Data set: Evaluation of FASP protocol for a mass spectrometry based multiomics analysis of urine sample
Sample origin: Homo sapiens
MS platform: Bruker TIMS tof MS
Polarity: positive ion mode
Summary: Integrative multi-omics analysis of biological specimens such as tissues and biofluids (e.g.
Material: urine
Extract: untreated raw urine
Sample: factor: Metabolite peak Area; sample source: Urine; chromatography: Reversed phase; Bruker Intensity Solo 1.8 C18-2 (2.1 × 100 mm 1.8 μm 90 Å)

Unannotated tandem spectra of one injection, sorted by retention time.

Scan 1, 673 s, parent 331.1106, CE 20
331.108 : 97% / 262.968 : 71% / 216.166 : 49% / 212.047 : 73% / 179.104 : 63% / 163.144 : 51% / 141.071 : 66% / 131.084 : 80% / 116.063 : 71% / 95.904 : 15% / 93.409 : 15% / 89.060 : 63% / 73.644 : 15% / 71.586 : 15% / 69.071 : 98% / 67.260 : 15% / 59.351 : 15% / 57.069 : 100% / 55.915 : 15% / 55.879 : 15% / 41.259 : 15% / 40.253 : 15%.

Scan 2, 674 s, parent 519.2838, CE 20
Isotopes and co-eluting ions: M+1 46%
519.288 : 100% / 449.290 : 27% / 447.300 : 37% / 447.165 : 21% / 407.161 : 15% / 363.046 : 19% / 361.273 : 8% / 346.193 : 20% / 343.185 : 22% / 342.301 : 19% / 341.232 : 20% / 326.224 : 23% / 264.203 : 12% / 251.136 : 24% / 231.093 : 30% / 199.020 : 20% / 184.070 : 25% / 135.117 : 24% / 109.100 : 41% / 78.112 : 6% / 70.019 : 6% / 52.035 : 6%.

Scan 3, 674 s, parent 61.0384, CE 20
57.343 : 100% / 48.751 : 100% / 45.914 : 100%.

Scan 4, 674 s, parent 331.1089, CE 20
312.207 : 25% / 224.076 : 34% / 217.096 : 28% / 203.244 : 11% / 199.109 : 39% / 178.075 : 41% / 173.151 : 41% / 160.910 : 9% / 159.989 : 33% / 143.070 : 28% / 132.314 : 9% / 119.569 : 9% / 116.672 : 9% / 109.064 : 48% / 68.480 : 12% / 68.056 : 53% / 59.048 : 38% / 55.053 : 36% / 55.018 : 34% / 53.040 : 52% / 43.053 : 100% / 40.025 : 68%.

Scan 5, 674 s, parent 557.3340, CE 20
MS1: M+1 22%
498.220 : 14% / 431.242 : 21% / 383.273 : 16% / 380.245 : 16% / 347.179 : 22% / 306.085 : 19% / 286.247 : 44% / 285.277 : 12% / 285.254 : 68% / 268.127 : 23% / 259.233 : 20% / 247.130 : 13% / 198.965 : 16% / 193.120 : 21% / 189.158 : 23% / 163.143 : 15% / 161.132 : 15% / 141.019 : 15% / 133.099 : 18% / 119.085 : 23% / 107.085 : 46% / 61.039 : 100%.

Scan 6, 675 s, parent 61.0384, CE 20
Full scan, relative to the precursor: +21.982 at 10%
54.844 : 100% / 51.992 : 100% / 42.144 : 100%.

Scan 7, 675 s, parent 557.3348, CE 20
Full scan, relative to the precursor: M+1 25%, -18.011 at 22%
404.232 : 12% / 384.250 : 11% / 382.193 : 12% / 381.309 : 19% / 381.257 : 15% / 381.199 : 11% / 364.250 : 12% / 303.264 : 19% / 286.267 : 15% / 286.254 : 11% / 285.284 : 11% / 285.252 : 100% / 239.150 : 16% / 214.167 : 15% / 201.161 : 19% / 165.161 : 15% / 141.017 : 16% / 137.130 : 19% / 135.111 : 19% / 133.100 : 11% / 61.039 : 51% / 44.014 : 15%.

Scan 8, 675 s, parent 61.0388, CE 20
56.395 : 100%.

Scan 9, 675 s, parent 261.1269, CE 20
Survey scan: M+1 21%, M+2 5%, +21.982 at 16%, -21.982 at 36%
239.943 : 18% / 201.128 : 82% / 189.088 : 53% / 160.023 : 78% / 159.969 : 98% / 132.090 : 63% / 114.034 : 18% / 107.073 : 100% / 81.068 : 69% / 55.952 : 18%.

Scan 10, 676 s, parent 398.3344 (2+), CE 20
478.323 : 22% / 400.269 : 39% / 362.258 : 29% / 358.153 : 18% / 285.180 : 18% / 269.170 : 17% / 262.250 : 16% / 261.218 : 17% / 233.084 : 22% / 222.181 : 18% / 213.156 : 16% / 184.071 : 27% / 173.066 : 27% / 121.062 : 16% / 97.065 : 17% / 89.058 : 23% / 81.069 : 16% / 73.026 : 22% / 69.069 : 29% / 57.069 : 28% / 45.033 : 100% / 43.053 : 49%.

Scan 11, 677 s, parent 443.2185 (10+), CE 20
443.222 : 24% / 413.785 : 23% / 386.705 : 10% / 381.211 : 13% / 310.191 : 14% / 309.275 : 16% / 275.816 : 9% / 268.193 : 14% / 268.121 : 15% / 267.229 : 18% / 267.189 : 100% / 248.205 : 21% / 231.204 : 24% / 205.190 : 16% / 200.147 : 11% / 199.023 : 27% / 151.094 : 20% / 147.112 : 9% / 122.064 : 18% / 119.082 : 20% / 55.053 : 13% / 43.056 : 11%.

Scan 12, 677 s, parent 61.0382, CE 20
57.184 : 100% / 51.472 : 100% / 42.908 : 100% / 40.786 : 100%.

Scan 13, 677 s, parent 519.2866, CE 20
519.287 : 100% / 504.310 : 14% / 463.247 : 14% / 403.200 : 23% / 389.244 : 23% / 381.106 : 23% / 345.161 : 42% / 342.201 : 33% / 327.161 : 19% / 325.934 : 50% / 270.024 : 14% / 267.194 : 45% / 265.178 : 19% / 247.095 : 15% / 215.057 : 14% / 203.177 : 40% / 199.019 : 38% / 185.119 : 30% / 184.071 : 95% / 149.021 : 20% / 134.103 : 44% / 61.039 : 34%.

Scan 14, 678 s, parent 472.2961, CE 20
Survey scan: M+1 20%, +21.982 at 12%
472.296 : 100% / 470.290 : 13% / 467.230 : 18% / 352.162 : 9% / 341.242 : 18% / 329.209 : 7% / 324.107 : 23% / 253.035 : 9% / 247.091 : 15% / 227.082 : 18% / 204.171 : 11% / 193.153 : 17% / 189.109 : 19% / 181.974 : 3% / 155.086 : 14% / 149.130 : 21% / 137.132 : 15% / 131.917 : 3% / 112.988 : 28% / 90.001 : 3% / 71.071 : 28% / 69.070 : 17%.

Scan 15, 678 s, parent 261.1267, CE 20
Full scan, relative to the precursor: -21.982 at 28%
261.128 : 100% / 234.275 : 16% / 227.204 : 16% / 202.043 : 16% / 176.155 : 67% / 164.890 : 16% / 141.959 : 82% / 140.963 : 46% / 131.048 : 65% / 130.976 : 84% / 117.068 : 68% / 85.980 : 16% / 62.058 : 33% / 58.964 : 16% / 57.933 : 19% / 53.020 : 16%.

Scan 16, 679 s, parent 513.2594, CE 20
513.260 : 100% / 485.351 : 7% / 452.344 : 14% / 361.212 : 9% / 338.233 : 27% / 337.229 : 72% / 319.208 : 9% / 303.264 : 15% / 254.142 : 9% / 208.054 : 9% / 203.177 : 13% / 190.165 : 8% / 184.066 : 11% / 177.109 : 11% / 175.144 : 13% / 173.129 : 10% / 147.116 : 8% / 133.086 : 19% / 113.059 : 13% / 79.054 : 10% / 61.039 : 11% / 57.069 : 21%.

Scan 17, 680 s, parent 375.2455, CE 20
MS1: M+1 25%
375.245 : 100% / 319.222 : 12% / 305.119 : 9% / 273.218 : 7% / 255.180 : 2% / 234.737 : 2% / 214.167 : 4% / 207.236 : 2% / 206.881 : 9% / 187.070 : 6% / 152.110 : 6% / 82.986 : 2% / 79.003 : 2% / 63.049 : 2% / 44.020 : 11%.

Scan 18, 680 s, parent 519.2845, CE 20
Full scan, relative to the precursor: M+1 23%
519.287 : 100% / 460.305 : 15% / 447.284 : 13% / 407.022 : 15% / 361.277 : 12% / 343.182 : 15% / 341.208 : 13% / 286.140 : 13% / 283.165 : 11% / 265.177 : 17% / 227.069 : 17% / 217.047 : 11% / 217.027 : 12% / 213.125 : 15% / 203.173 : 11% / 200.024 : 11% / 199.032 : 15% / 199.019 : 20% / 184.071 : 13% / 168.019 : 16% / 160.118 : 18% / 104.006 : 16%.

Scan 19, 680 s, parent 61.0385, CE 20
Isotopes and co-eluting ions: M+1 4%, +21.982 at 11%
44.460 : 100%.

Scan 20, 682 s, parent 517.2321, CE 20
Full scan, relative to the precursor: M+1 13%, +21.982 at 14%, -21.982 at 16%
517.229 : 54% / 515.217 : 12% / 489.282 : 25% / 472.914 : 12% / 403.168 : 14% / 343.760 : 6% / 343.222 : 24% / 342.209 : 9% / 341.210 : 73% / 340.195 : 13% / 338.233 : 22% / 325.157 : 16% / 313.961 : 21% / 307.257 : 20% / 199.019 : 100% / 181.009 : 16% / 147.112 : 24% / 107.966 : 18% / 105.068 : 16% / 69.070 : 16% / 67.051 : 22% / 43.056 : 14%.

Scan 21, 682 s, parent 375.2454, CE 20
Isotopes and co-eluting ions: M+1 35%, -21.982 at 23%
375.248 : 100% / 325.002 : 3% / 319.222 : 13% / 288.842 : 3% / 275.175 : 13% / 270.192 : 11% / 259.289 : 3% / 255.206 : 12% / 252.258 : 3% / 226.068 : 3% / 223.075 : 13% / 216.099 : 6% / 202.997 : 17% / 187.074 : 13% / 187.004 : 9% / 177.967 : 4% / 174.987 : 10% / 129.066 : 11% / 117.901 : 3% / 109.101 : 21% / 102.058 : 3% / 87.023 : 3%.

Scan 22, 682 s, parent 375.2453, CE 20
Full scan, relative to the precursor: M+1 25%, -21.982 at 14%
375.244 : 100% / 370.913 : 1% / 370.767 : 1% / 358.194 : 4% / 357.199 : 4% / 356.087 : 6% / 342.284 : 6% / 340.755 : 1% / 336.273 : 1% / 313.324 : 1% / 233.187 : 6% / 196.822 : 1% / 193.778 : 1% / 179.894 : 1% / 165.018 : 5% / 161.042 : 6% / 145.098 : 4% / 140.037 : 1% / 130.048 : 8% / 107.893 : 1% / 55.054 : 6%.

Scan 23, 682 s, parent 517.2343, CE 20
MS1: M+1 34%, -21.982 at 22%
517.233 : 100% / 455.213 : 17% / 447.281 : 26% / 442.106 : 15% / 412.732 : 8% / 408.962 : 8% / 390.981 : 6% / 359.219 : 12% / 341.204 : 23% / 340.247 : 24% / 334.172 : 15% / 265.175 : 25% / 219.027 : 11% / 214.890 : 5% / 203.141 : 18% / 199.018 : 50% / 184.071 : 19% / 181.011 : 21% / 155.028 : 19% / 121.100 : 16% / 67.052 : 21% / 55.932 : 17%.

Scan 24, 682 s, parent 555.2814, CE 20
555.278 : 6% / 357.258 : 9% / 320.225 : 25% / 319.221 : 10% / 301.211 : 15% / 287.201 : 9% / 285.254 : 15% / 255.205 : 9% / 235.176 : 6% / 229.191 : 7% / 227.199 : 6% / 175.148 : 14% / 172.116 : 9% / 162.942 : 10% / 161.128 : 6% / 147.113 : 9% / 133.082 : 10% / 121.062 : 15% / 112.082 : 8% / 102.056 : 7% / 61.039 : 100% / 44.013 : 17%.

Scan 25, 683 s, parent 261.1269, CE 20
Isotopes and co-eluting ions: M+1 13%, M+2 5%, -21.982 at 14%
261.129 : 89% / 258.323 : 10% / 190.029 : 10% / 160.109 : 14% / 154.051 : 52% / 141.991 : 49% / 133.100 : 68% / 129.068 : 43% / 108.885 : 10% / 88.990 : 10% / 70.957 : 46% / 55.017 : 100% / 43.057 : 87%.

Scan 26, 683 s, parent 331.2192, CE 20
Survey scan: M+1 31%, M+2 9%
331.218 : 35% / 313.268 : 23% / 273.146 : 30% / 233.190 : 23% / 209.150 : 26% / 205.157 : 38% / 204.032 : 29% / 203.177 : 9% / 183.116 : 22% / 177.124 : 27% / 173.093 : 29% / 169.099 : 30% / 160.904 : 40% / 151.053 : 22% / 140.922 : 7% / 121.101 : 27% / 71.047 : 100% / 65.037 : 35% / 62.980 : 27% / 51.918 : 7% / 41.039 : 39%.

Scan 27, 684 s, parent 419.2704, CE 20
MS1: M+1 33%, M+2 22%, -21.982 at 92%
419.270 : 100% / 411.306 : 31% / 390.185 : 21% / 378.130 : 26% / 338.118 : 33% / 303.211 : 25% / 295.144 : 32% / 260.066 : 23% / 249.135 : 28% / 230.962 : 20% / 223.166 : 27% / 195.064 : 10% / 186.139 : 10% / 186.014 : 31% / 164.068 : 49% / 162.942 : 22% / 142.959 : 6% / 137.058 : 39% / 129.942 : 6% / 71.084 : 28% / 56.020 : 6% / 51.938 : 45%.

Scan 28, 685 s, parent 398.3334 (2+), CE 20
400.179 : 27% / 381.208 : 27% / 337.254 : 27% / 319.166 : 28% / 271.155 : 55% / 265.174 : 25% / 264.270 : 30% / 247.202 : 34% / 233.009 : 38% / 184.073 : 44% / 137.994 : 27% / 136.044 : 39% / 133.084 : 74% / 121.062 : 50% / 119.085 : 27% / 105.068 : 34% / 87.099 : 28% / 60.081 : 55% / 57.068 : 100% / 45.033 : 97% / 43.055 : 92% / 43.018 : 60%.

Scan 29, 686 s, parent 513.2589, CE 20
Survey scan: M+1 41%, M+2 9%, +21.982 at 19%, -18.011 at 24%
513.262 : 52% / 467.202 : 26% / 381.042 : 20% / 341.303 : 37% / 339.233 : 23% / 338.238 : 53% / 337.231 : 100% / 335.254 : 20% / 324.081 : 17% / 321.225 : 26% / 319.225 : 22% / 303.259 : 29% / 303.225 : 17% / 301.211 : 28% / 285.255 : 28% / 273.221 : 21% / 257.183 : 24% / 210.118 : 27% / 171.117 : 24% / 126.020 : 16% / 122.067 : 28% / 57.067 : 40%.

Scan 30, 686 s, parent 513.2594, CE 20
513.259 : 100% / 455.210 : 47% / 412.242 : 26% / 363.378 : 13% / 342.301 : 42% / 338.179 : 42% / 337.231 : 55% / 319.219 : 87% / 302.215 : 32% / 297.374 : 13% / 285.251 : 17% / 257.149 : 54% / 255.205 : 39% / 253.040 : 49% / 203.030 : 46% / 185.128 : 74% / 131.087 : 50% / 121.102 : 64% / 73.027 : 58% / 57.069 : 55% / 55.017 : 63% / 44.786 : 12%.

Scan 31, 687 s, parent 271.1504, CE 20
248.032 : 31% / 217.154 : 69% / 186.100 : 64% / 159.121 : 49% / 132.220 : 12% / 109.929 : 39% / 88.593 : 12% / 78.724 : 12% / 74.642 : 12% / 61.294 : 12% / 55.935 : 28% / 55.053 : 54% / 54.993 : 15% / 53.150 : 12% / 47.134 : 12% / 43.018 : 100%.

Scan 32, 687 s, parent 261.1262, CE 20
261.126 : 100% / 178.980 : 38% / 162.445 : 10% / 159.716 : 10% / 158.830 : 10% / 141.505 : 10% / 141.176 : 10% / 125.921 : 10% / 124.640 : 10% / 123.502 : 10% / 120.240 : 10% / 114.994 : 10% / 110.627 : 10% / 109.101 : 60% / 93.275 : 10% / 85.793 : 12% / 82.515 : 10% / 71.926 : 38% / 59.380 : 10% / 53.570 : 10% / 49.582 : 10%.

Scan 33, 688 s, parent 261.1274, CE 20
261.126 : 100% / 228.081 : 9% / 226.792 : 9% / 200.154 : 33% / 180.028 : 9% / 161.132 : 55% / 159.907 : 9% / 106.890 : 9% / 102.946 : 56% / 87.901 : 9% / 85.047 : 64% / 75.026 : 59% / 72.936 : 42% / 55.054 : 33% / 40.038 : 9%.

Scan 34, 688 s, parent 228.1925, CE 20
169.078 : 4% / 162.341 : 4% / 126.444 : 4% / 125.069 : 25% / 99.077 : 14% / 95.083 : 42% / 81.031 : 17% / 69.069 : 26% / 67.053 : 51% / 60.440 : 4% / 60.284 : 4% / 56.057 : 26% / 55.053 : 75% / 53.039 : 19% / 49.370 : 4% / 45.812 : 4% / 44.013 : 25% / 43.055 : 20% / 42.956 : 4% / 41.038 : 100%.

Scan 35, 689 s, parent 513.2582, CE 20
513.264 : 40% / 497.267 : 15% / 477.247 : 15% / 435.174 : 15% / 417.016 : 14% / 341.203 : 13% / 338.115 : 23% / 337.231 : 100% / 319.222 : 50% / 301.207 : 40% / 261.071 : 20% / 250.974 : 19% / 238.899 : 21% / 167.104 : 24% / 156.989 : 27% / 153.018 : 19% / 147.079 : 17% / 146.101 : 18% / 136.929 : 28% / 121.086 : 33% / 83.087 : 16% / 43.059 : 13%.

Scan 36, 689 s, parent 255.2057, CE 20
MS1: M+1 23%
255.205 : 100% / 225.155 : 55% / 214.215 : 50% / 173.132 : 50% / 164.906 : 11% / 154.977 : 58% / 136.024 : 11% / 135.135 : 11% / 119.082 : 50% / 105.070 : 35% / 95.084 : 32% / 73.091 : 15% / 65.038 : 45% / 57.069 : 55% / 53.039 : 50%.

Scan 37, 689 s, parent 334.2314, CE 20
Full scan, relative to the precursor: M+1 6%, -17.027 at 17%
334.231 : 25% / 308.124 : 17% / 307.956 : 19% / 285.215 : 75% / 280.826 : 17% / 269.103 : 17% / 255.167 : 50% / 242.820 : 17% / 222.099 : 77% / 199.072 : 83% / 191.127 : 17% / 179.066 : 67% / 169.120 : 100% / 153.128 : 94% / 135.115 : 73% / 123.953 : 17% / 112.153 : 17% / 84.910 : 17%.

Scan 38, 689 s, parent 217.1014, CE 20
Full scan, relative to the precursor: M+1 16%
184.859 : 100% / 160.107 : 77% / 158.153 : 100% / 69.004 : 21%.

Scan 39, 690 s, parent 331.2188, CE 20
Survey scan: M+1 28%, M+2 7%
331.219 : 100% / 326.031 : 35% / 313.736 : 9% / 310.895 : 9% / 294.141 : 36% / 286.267 : 27% / 278.696 : 9% / 271.137 : 26% / 247.926 : 9% / 242.073 : 9% / 234.006 : 9% / 221.112 : 34% / 183.078 : 36% / 171.115 : 36% / 149.094 : 40% / 147.078 : 42% / 125.060 : 59% / 85.065 : 73% / 71.085 : 41% / 63.051 : 9% / 55.052 : 47%.

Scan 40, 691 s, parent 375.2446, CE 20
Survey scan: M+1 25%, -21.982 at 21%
375.245 : 100% / 309.107 : 10% / 280.246 : 2% / 277.083 : 14% / 249.108 : 12% / 197.131 : 7% / 130.951 : 2% / 117.922 : 2% / 103.054 : 2% / 85.090 : 16% / 70.070 : 9% / 65.954 : 2% / 46.949 : 2%.

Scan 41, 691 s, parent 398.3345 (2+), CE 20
514.809 : 14% / 401.224 : 8% / 357.086 : 8% / 321.207 : 12% / 301.132 : 10% / 271.151 : 12% / 264.268 : 10% / 203.180 : 8% / 184.070 : 24% / 182.105 : 9% / 181.115 : 5% / 173.129 : 8% / 145.100 : 12% / 133.084 : 13% / 124.991 : 7% / 99.041 : 9% / 58.072 : 7% / 45.033 : 100% / 44.151 : 2% / 43.053 : 89% / 40.194 : 2% / 40.178 : 2%.

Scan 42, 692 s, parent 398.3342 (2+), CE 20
388.256 : 58% / 381.199 : 46% / 334.873 : 30% / 264.267 : 82% / 184.070 : 100% / 166.095 : 45% / 163.033 : 32% / 161.131 : 33% / 155.081 : 44% / 147.080 : 45% / 124.998 : 39% / 122.971 : 34% / 117.070 : 34% / 89.059 : 35% / 84.081 : 38% / 71.085 : 33% / 61.038 : 70% / 57.070 : 44% / 55.016 : 48% / 45.040 : 44% / 43.054 : 40% / 41.037 : 48%.

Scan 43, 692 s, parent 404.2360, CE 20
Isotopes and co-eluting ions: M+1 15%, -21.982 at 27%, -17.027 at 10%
327.062 : 13% / 324.973 : 13% / 312.676 : 13% / 312.204 : 13% / 263.915 : 13% / 263.141 : 38% / 251.837 : 13% / 214.960 : 74% / 202.183 : 78% / 184.069 : 72% / 156.818 : 14% / 122.093 : 100% / 112.989 : 84% / 100.994 : 13% / 94.005 : 13% / 93.979 : 13% / 52.974 : 13%.

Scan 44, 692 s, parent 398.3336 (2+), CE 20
318.162 : 25% / 292.230 : 21% / 271.149 : 26% / 264.263 : 29% / 263.254 : 26% / 262.251 : 26% / 184.069 : 18% / 177.088 : 23% / 165.087 : 48% / 148.080 : 22% / 135.920 : 21% / 123.079 : 25% / 119.082 : 17% / 85.099 : 42% / 82.073 : 23% / 71.085 : 43% / 65.141 : 34% / 57.068 : 20% / 55.053 : 25% / 46.064 : 35% / 45.034 : 100% / 43.053 : 62%.

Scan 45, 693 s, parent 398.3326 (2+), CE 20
318.161 : 22% / 262.245 : 17% / 211.130 : 34% / 209.111 : 17% / 189.124 : 12% / 184.071 : 20% / 172.963 : 21% / 150.916 : 17% / 148.924 : 21% / 121.062 : 32% / 120.974 : 34% / 94.347 : 6% / 88.812 : 6% / 74.059 : 24% / 66.941 : 6% / 57.073 : 22% / 56.049 : 38% / 53.046 : 33% / 45.033 : 100% / 43.053 : 32% / 42.997 : 6% / 41.661 : 6%.

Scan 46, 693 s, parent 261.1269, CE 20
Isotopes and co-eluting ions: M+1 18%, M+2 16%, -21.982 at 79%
261.125 : 100% / 147.080 : 42% / 57.071 : 58% / 44.923 : 11%.

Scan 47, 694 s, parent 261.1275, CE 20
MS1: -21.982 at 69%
261.126 : 100% / 245.901 : 8% / 236.839 : 8% / 176.136 : 8% / 159.077 : 23% / 150.812 : 8% / 141.956 : 28% / 109.110 : 8% / 109.097 : 47% / 58.052 : 8% / 57.966 : 8%.

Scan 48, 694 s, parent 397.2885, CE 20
320.213 : 29% / 318.035 : 28% / 272.133 : 40% / 223.128 : 26% / 215.178 : 40% / 203.163 : 22% / 184.072 : 74% / 165.093 : 31% / 146.103 : 41% / 133.084 : 37% / 121.063 : 31% / 117.067 : 41% / 81.069 : 37% / 71.049 : 26% / 61.038 : 22% / 57.070 : 82% / 55.052 : 60% / 53.003 : 32% / 46.067 : 34% / 45.033 : 100% / 43.053 : 31% / 41.039 : 47%.

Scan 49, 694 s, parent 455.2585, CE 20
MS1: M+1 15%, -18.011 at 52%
436.353 : 57% / 433.294 : 70% / 405.852 : 17% / 377.013 : 17% / 375.171 : 61% / 335.115 : 17% / 329.885 : 17% / 301.175 : 83% / 280.188 : 63% / 257.255 : 17% / 246.940 : 98% / 232.101 : 17% / 191.194 : 17% / 161.133 : 59% / 159.101 : 100% / 148.113 : 17% / 147.041 : 78% / 145.841 : 17% / 135.113 : 50% / 121.028 : 70% / 109.100 : 61% / 56.970 : 17%.

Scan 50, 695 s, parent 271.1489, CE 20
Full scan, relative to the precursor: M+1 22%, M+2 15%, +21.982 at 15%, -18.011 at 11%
254.245 : 97% / 229.779 : 15% / 212.234 : 45% / 169.835 : 15% / 163.109 : 87% / 159.117 : 84% / 153.068 : 60% / 134.103 : 94% / 128.061 : 55% / 121.065 : 63% / 120.087 : 76% / 100.956 : 15% / 98.973 : 68% / 91.058 : 61% / 67.054 : 98% / 55.053 : 100% / 53.038 : 76%.

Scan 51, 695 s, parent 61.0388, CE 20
49.192 : 100% / 47.218 : 100%.

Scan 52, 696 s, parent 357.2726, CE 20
337.773 : 13% / 326.187 : 39% / 310.872 : 13% / 307.975 : 13% / 296.085 : 100% / 292.222 : 45% / 280.778 : 13% / 235.163 : 24% / 233.151 : 48% / 212.008 : 55% / 193.100 : 66% / 163.999 : 43% / 163.109 : 54% / 133.098 : 40% / 121.097 : 27% / 107.090 : 40%.

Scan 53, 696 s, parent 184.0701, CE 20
172.752 : 17% / 167.701 : 17% / 150.571 : 17% / 143.083 : 43% / 140.720 : 17% / 140.705 : 17% / 138.063 : 17% / 129.068 : 62% / 116.686 : 17% / 113.288 : 17% / 86.998 : 17% / 68.795 : 17% / 68.121 : 17% / 42.047 : 100%.

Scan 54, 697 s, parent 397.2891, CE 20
271.150 : 65% / 209.126 : 48% / 206.053 : 50% / 203.177 : 89% / 188.155 : 45% / 184.070 : 97% / 166.092 : 40% / 165.086 : 43% / 133.084 : 48% / 121.101 : 52% / 121.062 : 38% / 119.085 : 49% / 107.084 : 57% / 105.073 : 46% / 84.085 : 41% / 73.027 : 71% / 71.083 : 57% / 69.068 : 50% / 57.070 : 39% / 55.053 : 49% / 43.054 : 100% / 43.017 : 50%.

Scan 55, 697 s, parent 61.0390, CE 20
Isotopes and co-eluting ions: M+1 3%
60.898 : 100%.

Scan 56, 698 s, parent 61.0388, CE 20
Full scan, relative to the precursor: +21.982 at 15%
48.701 : 100%.

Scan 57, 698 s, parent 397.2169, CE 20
338.097 : 31% / 250.140 : 35% / 249.068 : 31% / 223.091 : 28% / 210.118 : 29% / 184.071 : 27% / 177.164 : 35% / 149.128 : 29% / 145.098 : 26% / 122.065 : 30% / 121.062 : 57% / 109.100 : 54% / 89.059 : 38% / 85.099 : 29% / 71.084 : 34% / 69.069 : 100% / 67.053 : 30% / 60.080 : 32% / 57.069 : 42% / 45.033 : 51% / 43.016 : 35% / 41.039 : 40%.

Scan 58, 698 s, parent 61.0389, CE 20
47.287 : 100% / 41.299 : 100% / 41.063 : 100% / 40.585 : 100%.

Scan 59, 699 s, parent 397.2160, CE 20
264.264 : 100% / 221.128 : 51% / 204.179 : 35% / 201.164 : 45% / 147.112 : 79% / 122.062 : 45% / 121.099 : 77% / 109.099 : 33% / 105.069 : 65% / 93.069 : 61% / 91.051 : 38% / 71.084 : 65% / 69.069 : 85% / 67.052 : 60% / 62.989 : 31% / 57.069 : 76% / 55.053 : 86% / 47.069 : 31% / 45.033 : 66% / 43.055 : 62% / 43.018 : 49% / 41.037 : 74%.

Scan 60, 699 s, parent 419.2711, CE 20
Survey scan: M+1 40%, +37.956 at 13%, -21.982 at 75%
419.268 : 84% / 373.083 : 50% / 365.267 : 54% / 362.204 : 49% / 359.213 : 46% / 301.181 : 59% / 297.176 : 100% / 281.071 : 35% / 275.995 : 15% / 268.269 : 52% / 244.137 : 64% / 243.136 : 25% / 217.029 : 48% / 205.167 : 11% / 201.048 : 43% / 181.008 : 56% / 178.083 : 55% / 141.004 : 11% / 127.052 : 11% / 108.043 : 88% / 61.041 : 52% / 41.976 : 11%.

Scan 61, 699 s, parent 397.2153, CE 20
360.283 : 18% / 290.937 : 20% / 267.985 : 17% / 264.264 : 25% / 213.161 : 23% / 165.088 : 17% / 147.113 : 100% / 133.064 : 20% / 131.059 : 22% / 123.115 : 26% / 119.083 : 23% / 107.083 : 39% / 93.067 : 24% / 73.030 : 18% / 69.070 : 60% / 67.052 : 39% / 57.034 : 17% / 55.054 : 77% / 45.041 : 19% / 45.033 : 24% / 43.054 : 17% / 41.043 : 41%.

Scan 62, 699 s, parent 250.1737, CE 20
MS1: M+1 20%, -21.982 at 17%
242.741 : 17% / 213.127 : 70% / 209.114 : 40% / 205.155 : 100% / 176.223 : 17% / 167.080 : 51% / 152.052 : 17% / 149.130 : 53% / 146.105 : 75% / 142.077 : 75% / 67.053 : 79% / 56.012 : 92% / 55.064 : 89% / 53.041 : 74%.

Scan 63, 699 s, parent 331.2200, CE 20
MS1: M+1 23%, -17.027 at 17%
315.180 : 60% / 314.009 : 12% / 310.822 : 12% / 285.093 : 12% / 273.202 : 31% / 251.171 : 83% / 213.993 : 61% / 195.133 : 12% / 183.078 : 12% / 170.018 : 51% / 159.042 : 100% / 158.040 : 12% / 156.161 : 12% / 150.979 : 50% / 147.114 : 50% / 136.046 : 35% / 57.073 : 99% / 56.051 : 57% / 55.054 : 58% / 54.981 : 12%.
